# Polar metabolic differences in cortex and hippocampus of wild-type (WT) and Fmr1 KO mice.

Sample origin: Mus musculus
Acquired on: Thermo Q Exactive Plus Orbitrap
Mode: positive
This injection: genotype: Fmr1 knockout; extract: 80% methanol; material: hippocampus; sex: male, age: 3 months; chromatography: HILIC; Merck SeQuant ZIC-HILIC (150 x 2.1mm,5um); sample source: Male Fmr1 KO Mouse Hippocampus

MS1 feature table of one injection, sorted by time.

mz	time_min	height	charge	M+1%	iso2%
314.341	1.72	1.8e5	-	-	-
278.247	1.72	1.6e5	-	-	-
972.799	1.72	1.5e5	-	-	-
735.572	1.74	1.1e6	-	-	-
326.163	1.74	9.8e5	1	16	34
550.592	1.74	5.5e5	1	41	-
482.324	1.74	5.5e5	-	-	-
269.211	1.74	4.3e5	-	-	-
267.195	1.74	3.7e5	-	-	-
290.142	1.74	3.1e5	-	-	-
300.289	1.74	2.9e5	-	-	-
703.574	1.74	2.9e5	-	-	-
621.303	1.74	2.7e5	-	-	-
452.221	1.74	2.5e5	-	-	-
277.216	1.74	2.4e5	-	-	-
376.234	1.74	2.4e5	-	-	-
990.340	1.74	2.0e5	-	-	-
311.221	1.74	1.9e5	-	-	-
259.240	1.74	1.7e5	-	-	-
610.371	1.74	1.6e5	-	-	-
184.073	1.76	7.5e5	-	-	-
361.273	1.76	7.2e5	1	29	-
544.339	1.76	6.7e5	-	-	-
251.164	1.76	4.3e5	-	-	-
295.226	1.76	4.3e5	-	-	-
269.174	1.76	3.8e5	-	-	-
338.142	1.76	3.5e5	-	-	-
311.185	1.76	3.3e5	-	-	-
335.254	1.76	3.0e5	-	-	-
526.292	1.76	2.9e5	-	-	-
343.189	1.76	2.4e5	-	-	-
288.180	1.76	2.2e5	-	-	-
127.112	1.76	2.2e5	-	-	-
299.185	1.76	2.2e5	-	-	-
426.357	1.76	2.2e5	-	-	-
268.227	1.76	2.1e5	-	-	-
242.211	1.76	2.1e5	-	-	-
249.185	1.76	2.0e5	-	-	-
286.958	1.76	1.9e5	-	-	-
334.186	1.76	1.9e5	-	-	-
225.185	1.76	1.9e5	-	-	-
279.195	1.76	1.8e5	-	-	-
255.195	1.76	1.8e5	-	-	-
316.284	1.76	1.6e5	-	-	-
596.355	1.76	1.6e5	-	-	-
277.179	1.76	1.3e5	-	-	-
299.200	1.79	9.1e5	-	-	-
352.248	1.79	6.6e5	-	-	-
400.342	1.79	5.3e5	-	-	-
233.153	1.79	4.9e5	-	-	-
274.165	1.79	3.9e5	-	-	-
285.169	1.79	3.6e5	-	-	-
175.148	1.79	2.7e5	-	-	-
603.292	1.79	2.5e5	-	-	-
221.117	1.79	2.2e5	-	-	-
175.112	1.79	2.2e5	-	-	-
281.174	1.79	1.8e5	-	-	-
226.216	1.79	1.8e5	-	-	-
207.123	1.79	1.6e5	-	-	-
228.196	1.81	1.1e6	1	18	-
195.138	1.81	1.0e6	-	-	-
244.227	1.81	8.9e5	-	-	-
583.324	1.81	7.8e5	-	-	-
123.117	1.81	7.7e5	-	-	-
247.133	1.81	7.1e5	-	-	-
272.222	1.81	6.6e5	-	-	-
151.112	1.81	5.2e5	-	-	-
271.154	1.81	5.2e5	-	-	-
265.143	1.81	5.0e5	-	-	-
167.107	1.81	5.0e5	-	-	-
127.075	1.81	5.0e5	-	-	-
149.132	1.81	4.8e5	-	-	-
225.148	1.81	4.3e5	-	-	-
309.228	1.81	4.1e5	-	-	-
151.148	1.81	3.7e5	-	-	-
295.190	1.81	3.6e5	-	-	-
207.138	1.81	3.6e5	-	-	-
197.153	1.81	3.5e5	-	-	-
147.117	1.81	3.5e5	-	-	-
161.132	1.81	3.5e5	-	-	-
223.169	1.81	3.5e5	-	-	-
179.143	1.81	3.3e5	-	-	-
219.138	1.81	3.3e5	-	-	-
163.075	1.81	3.3e5	-	-	-
93.070	1.81	3.2e5	-	-	-
251.200	1.81	3.1e5	-	-	-
169.122	1.81	3.1e5	-	-	-
253.180	1.81	3.1e5	-	-	-
137.132	1.81	3.1e5	-	-	-
195.102	1.81	2.8e5	-	-	-
183.138	1.81	2.7e5	-	-	-
279.093	1.81	2.6e5	-	-	-
302.196	1.81	2.2e5	-	-	-
167.143	1.81	2.2e5	-	-	-
167.070	1.81	2.2e5	-	-	-
283.190	1.81	2.2e5	-	-	-
219.123	1.81	2.1e5	-	-	-
334.113	1.81	2.0e5	-	-	-
315.180	1.81	1.9e5	-	-	-
269.138	1.81	1.8e5	-	-	-
